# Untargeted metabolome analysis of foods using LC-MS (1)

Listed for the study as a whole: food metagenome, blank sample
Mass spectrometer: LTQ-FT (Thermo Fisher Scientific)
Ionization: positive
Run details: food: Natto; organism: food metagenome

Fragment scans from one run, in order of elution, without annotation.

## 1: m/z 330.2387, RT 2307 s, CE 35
199.0247 : 1.00
213.1107 : 0.46
312.1363 : 0.11
320.8099 : 0.09
184.9948 : 0.09
171.1230 : 0.06
307.8134 : 0.04
286.8776 : 0.04
229.1726 : 0.04
201.0659 : 0.03

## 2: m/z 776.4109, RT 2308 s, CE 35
758.4461 : 1.00
645.3476 : 0.54
550.4074 : 0.48
549.2300 : 0.43
757.5827 : 0.41
627.3401 : 0.40
532.3179 : 0.23
644.2930 : 0.19
740.4203 : 0.17
443.3366 : 0.14
558.2479 : 0.13
609.2203 : 0.12
626.4845 : 0.12
531.2080 : 0.12
577.3055 : 0.10
419.2189 : 0.09
513.2834 : 0.09
759.5037 : 0.08
595.3541 : 0.08
739.4138 : 0.07
514.2098 : 0.06
540.3207 : 0.06
608.3315 : 0.06
435.3135 : 0.06
512.4189 : 0.06
557.2391 : 0.05
418.1663 : 0.05
663.4376 : 0.04

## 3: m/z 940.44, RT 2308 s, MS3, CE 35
923.3473 : 1.00
922.4186 : 0.66
643.3015 : 0.33
724.3142 : 0.29
839.5626 : 0.28
896.3958 : 0.27
905.6937 : 0.27
906.5662 : 0.18
804.1891 : 0.14
797.4078 : 0.13
789.4139 : 0.12
468.1832 : 0.11
895.4977 : 0.10
679.6277 : 0.08
825.3464 : 0.08
877.2009 : 0.07
544.4914 : 0.07
481.5922 : 0.07
504.6755 : 0.07
793.7772 : 0.07
407.2739 : 0.06
878.5027 : 0.06
755.0994 : 0.06
579.4358 : 0.05
635.6331 : 0.05
656.0560 : 0.05
538.4326 : 0.05
565.1765 : 0.05

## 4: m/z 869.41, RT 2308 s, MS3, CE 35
851.5074 : 1.00
852.4988 : 0.64
825.5350 : 0.46
768.3976 : 0.34
834.7350 : 0.29
835.5107 : 0.24
653.3994 : 0.20
736.3283 : 0.17
539.3841 : 0.12
705.3431 : 0.11
636.4574 : 0.11
701.5888 : 0.10
456.1506 : 0.10
572.0213 : 0.09
733.4676 : 0.09
815.4551 : 0.09
824.3000 : 0.09
777.0818 : 0.08
342.1326 : 0.08
422.1292 : 0.07
762.2662 : 0.07
438.1806 : 0.07
772.1781 : 0.06
763.3657 : 0.06
524.2663 : 0.06
770.2087 : 0.06
806.2097 : 0.06
580.7946 : 0.06

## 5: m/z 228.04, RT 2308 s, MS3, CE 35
85.9071 : 1.00
200.0676 : 0.65
211.0927 : 0.54

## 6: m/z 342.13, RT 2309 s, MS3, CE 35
296.1964 : 1.00
323.9899 : 0.85
313.7151 : 0.09
325.1276 : 0.08
314.3925 : 0.08
229.0066 : 0.05

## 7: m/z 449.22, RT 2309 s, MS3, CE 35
431.2401 : 1.00
302.1307 : 0.73
403.2362 : 0.72
421.1928 : 0.59
385.2402 : 0.37
259.0718 : 0.30
277.1200 : 0.20
320.2816 : 0.16
413.1537 : 0.14
187.1216 : 0.07
284.0735 : 0.07
386.1430 : 0.07
169.9534 : 0.06
334.1949 : 0.06
263.0349 : 0.06
404.1427 : 0.05
231.1678 : 0.05
374.1943 : 0.05
213.9277 : 0.04
276.3808 : 0.04
413.8257 : 0.03

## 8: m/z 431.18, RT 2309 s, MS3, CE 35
403.1505 : 1.00
385.1541 : 0.38
413.1772 : 0.18
259.0167 : 0.16
386.0927 : 0.13
302.1371 : 0.09
231.2272 : 0.05
359.2889 : 0.04
316.0477 : 0.04
169.8709 : 0.03

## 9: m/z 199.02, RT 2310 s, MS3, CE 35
171.1099 : 1.00

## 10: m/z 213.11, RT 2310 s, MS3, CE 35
185.1074 : 1.00

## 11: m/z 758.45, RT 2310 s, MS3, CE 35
532.3713 : 1.00
740.4830 : 0.65
514.3613 : 0.20
627.3834 : 0.18
741.4312 : 0.16
645.5507 : 0.16
609.2966 : 0.12
559.2068 : 0.09
496.5661 : 0.09
486.6271 : 0.09
401.1767 : 0.09
417.2336 : 0.08
371.5234 : 0.07
626.4630 : 0.07
531.2687 : 0.06
722.4174 : 0.06
577.3503 : 0.06
293.1923 : 0.05
712.6987 : 0.05
515.2429 : 0.04
591.1077 : 0.04
381.1131 : 0.04
444.4185 : 0.04
441.5984 : 0.04
435.5062 : 0.04
468.1520 : 0.04
694.8729 : 0.03
540.1525 : 0.03

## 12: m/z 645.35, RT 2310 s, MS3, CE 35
627.1606 : 1.00
419.2083 : 0.21
532.3633 : 0.18
330.2292 : 0.14
628.5444 : 0.12
227.2689 : 0.10
217.1440 : 0.09
401.1718 : 0.08
522.3715 : 0.07
443.2286 : 0.07
530.4751 : 0.07
591.2891 : 0.07
400.2912 : 0.06
498.2368 : 0.06
512.2943 : 0.06
514.3946 : 0.05
599.3898 : 0.05
610.3186 : 0.05
609.3798 : 0.05
298.2128 : 0.03
314.2921 : 0.03

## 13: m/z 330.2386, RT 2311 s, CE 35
212.9717 : 1.00
199.0757 : 0.75
185.1292 : 0.09
171.0639 : 0.08
312.1552 : 0.04

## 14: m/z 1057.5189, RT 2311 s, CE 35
940.5217 : 1.00
869.5101 : 0.97
852.3705 : 0.72
851.4761 : 0.60
923.3978 : 0.47
1039.3960 : 0.46
922.4897 : 0.43
835.3297 : 0.30
484.4207 : 0.29
834.4659 : 0.26
770.4180 : 0.25
753.3835 : 0.17
906.4153 : 0.16
905.5051 : 0.14
1022.5408 : 0.10
1040.4458 : 0.09
735.3190 : 0.08
574.2435 : 0.08
752.4883 : 0.08
736.3043 : 0.08
842.6948 : 0.07
825.4594 : 0.07
653.3738 : 0.06
585.3003 : 0.06
722.2484 : 0.05
1021.5118 : 0.05
833.7789 : 0.05
557.3340 : 0.04

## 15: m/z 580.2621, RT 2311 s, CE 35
449.2061 : 1.00
431.1155 : 0.39
562.2891 : 0.20
450.2303 : 0.17
403.2240 : 0.16
302.0662 : 0.12
421.2157 : 0.12
433.2258 : 0.10
385.1713 : 0.08
534.2313 : 0.07
415.2320 : 0.07
563.3174 : 0.07
467.1268 : 0.07
432.2341 : 0.07
544.2696 : 0.06
243.1435 : 0.06
404.2477 : 0.06
517.2905 : 0.05
320.2198 : 0.04
277.1963 : 0.03
386.2245 : 0.03
422.2722 : 0.03
535.3903 : 0.03
413.0629 : 0.03

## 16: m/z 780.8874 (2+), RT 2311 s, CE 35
1085.6222 : 1.00
543.3743 : 0.34
1199.5696 : 0.33
600.2392 : 0.31
649.8350 : 0.19
1084.8848 : 0.19
873.5645 : 0.18
763.3493 : 0.15
758.5614 : 0.14
988.4855 : 0.10
476.3432 : 0.09
1067.5193 : 0.08
263.0393 : 0.08
1086.6448 : 0.07
715.5818 : 0.07
1298.7445 : 0.07
515.3600 : 0.06
1046.3022 : 0.06
362.0121 : 0.06
917.2945 : 0.06
1200.7255 : 0.05
1198.5806 : 0.05
644.6255 : 0.05
759.4395 : 0.05
459.0983 : 0.05
714.9091 : 0.05
1068.6222 : 0.05
707.1780 : 0.05

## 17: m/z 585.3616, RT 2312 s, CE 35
468.2877 : 1.00
397.2626 : 0.82
450.3975 : 0.41
298.2366 : 0.29
567.3636 : 0.23
369.2677 : 0.17
379.2148 : 0.11
549.5358 : 0.10
296.2065 : 0.07
440.3083 : 0.07
353.1429 : 0.06
280.1836 : 0.05
371.2042 : 0.04
539.3152 : 0.04
367.2163 : 0.03
566.4802 : 0.03
493.0098 : 0.03
270.0766 : 0.03

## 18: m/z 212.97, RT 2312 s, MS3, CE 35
185.1249 : 1.00

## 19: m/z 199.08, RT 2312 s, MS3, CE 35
171.1034 : 1.00
91.1434 : 0.04
71.9488 : 0.04

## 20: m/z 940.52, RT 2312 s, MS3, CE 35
923.5079 : 1.00
922.4987 : 0.95
905.5175 : 0.45
906.5395 : 0.34
839.4403 : 0.30
896.3542 : 0.28
775.9704 : 0.19
724.3665 : 0.16
712.2705 : 0.16
904.4943 : 0.13
450.5950 : 0.12
896.9614 : 0.11
744.2980 : 0.10
474.4227 : 0.10
888.0783 : 0.10
339.4478 : 0.09
893.0153 : 0.09
759.6628 : 0.08
794.2637 : 0.08
645.1458 : 0.07
379.1716 : 0.07
542.4857 : 0.07
556.3355 : 0.06
694.2149 : 0.06
754.7264 : 0.06
861.9098 : 0.06
359.3667 : 0.06
706.4968 : 0.05

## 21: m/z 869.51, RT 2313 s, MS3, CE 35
851.4088 : 1.00
825.4854 : 0.53
852.4641 : 0.48
768.3514 : 0.40
835.4778 : 0.29
834.4040 : 0.14
751.4371 : 0.14
572.2745 : 0.13
653.6844 : 0.10
755.6959 : 0.09
783.4234 : 0.09
750.3058 : 0.07
522.2631 : 0.07
512.2463 : 0.06
625.0420 : 0.05
754.4966 : 0.05
484.1712 : 0.05
397.2444 : 0.05
473.5367 : 0.04
443.2681 : 0.04
608.5374 : 0.04
739.7017 : 0.04
511.0986 : 0.04
457.4243 : 0.04
636.3627 : 0.04
341.3987 : 0.03
455.0898 : 0.03
753.0292 : 0.03

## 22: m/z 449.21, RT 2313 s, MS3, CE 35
431.2622 : 1.00
421.2575 : 0.69
302.1145 : 0.68
403.1932 : 0.44
385.1606 : 0.40
277.0872 : 0.32
320.2355 : 0.20
259.1436 : 0.17
413.0992 : 0.15
186.8939 : 0.15
263.0134 : 0.09
334.1457 : 0.08
404.1346 : 0.08
386.2185 : 0.07
284.0692 : 0.07
169.9868 : 0.05
145.0499 : 0.05
239.1173 : 0.05
172.9953 : 0.05
218.7635 : 0.04

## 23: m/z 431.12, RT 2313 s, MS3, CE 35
403.2756 : 1.00
413.1117 : 0.35
385.2857 : 0.28
320.1551 : 0.19
259.1016 : 0.15
386.2543 : 0.12
302.1405 : 0.12
231.1183 : 0.11
213.7636 : 0.08
245.1591 : 0.06
186.8626 : 0.05
316.1640 : 0.05
413.8858 : 0.04
186.1716 : 0.03
274.1078 : 0.03

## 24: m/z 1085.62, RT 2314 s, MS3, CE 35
1067.5668 : 1.00
873.6383 : 0.78
758.6111 : 0.65
644.4535 : 0.24
1068.6179 : 0.18
972.6576 : 0.09
872.9634 : 0.08
856.4501 : 0.06
810.5800 : 0.04
954.7476 : 0.04
925.4194 : 0.04
1051.5112 : 0.04
632.7881 : 0.03
1005.5510 : 0.03

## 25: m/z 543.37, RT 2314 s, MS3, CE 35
534.2991 : 1.00
478.0147 : 0.75
468.7825 : 0.60
486.8998 : 0.46
442.1949 : 0.30
213.1058 : 0.26
328.2288 : 0.25
535.1467 : 0.22
515.6084 : 0.17
486.1773 : 0.16
401.1698 : 0.11
411.6625 : 0.10
288.3542 : 0.07
463.9599 : 0.07
513.5608 : 0.07
439.0876 : 0.05
342.7240 : 0.05

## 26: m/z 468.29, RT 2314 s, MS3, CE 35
450.4236 : 1.00
440.2641 : 0.14
367.2904 : 0.10
280.2874 : 0.06
424.3345 : 0.05
369.1071 : 0.03
296.2602 : 0.03
197.1825 : 0.03

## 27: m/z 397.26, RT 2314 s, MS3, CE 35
379.1737 : 1.00
369.3126 : 0.62
296.1792 : 0.55
298.1594 : 0.53
280.1818 : 0.36
197.0535 : 0.31
352.1364 : 0.21
353.2574 : 0.19
200.9741 : 0.08
169.0654 : 0.05
236.2863 : 0.04
234.2325 : 0.03
325.3502 : 0.03

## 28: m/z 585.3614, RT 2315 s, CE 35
468.2335 : 1.00
397.3148 : 0.79
450.3974 : 0.37
298.1661 : 0.32
567.3787 : 0.22
369.3318 : 0.16
379.3085 : 0.11
549.4387 : 0.11
440.3630 : 0.08
353.1680 : 0.05
296.2535 : 0.05
539.5247 : 0.05
371.2454 : 0.04
280.1849 : 0.04

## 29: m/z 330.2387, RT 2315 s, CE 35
212.9757 : 1.00
199.0712 : 0.28
185.0334 : 0.07
171.0856 : 0.04
312.2124 : 0.03

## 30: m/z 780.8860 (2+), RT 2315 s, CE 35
1085.4895 : 1.00
543.4157 : 0.32
600.3404 : 0.25
1199.7229 : 0.21
1086.5491 : 0.18
649.8606 : 0.18
763.5806 : 0.14
873.6132 : 0.13
715.3810 : 0.12
706.7270 : 0.09
1298.7775 : 0.09
476.2106 : 0.09
1199.1082 : 0.08
1200.5692 : 0.08
772.2189 : 0.07
759.4982 : 0.07
758.4370 : 0.07
1067.5762 : 0.06
262.9369 : 0.06
988.6890 : 0.05
716.0319 : 0.05
688.3935 : 0.05
1273.8069 : 0.05
762.2581 : 0.05
1181.4548 : 0.05
1256.5029 : 0.05
1299.8170 : 0.04
459.3065 : 0.04
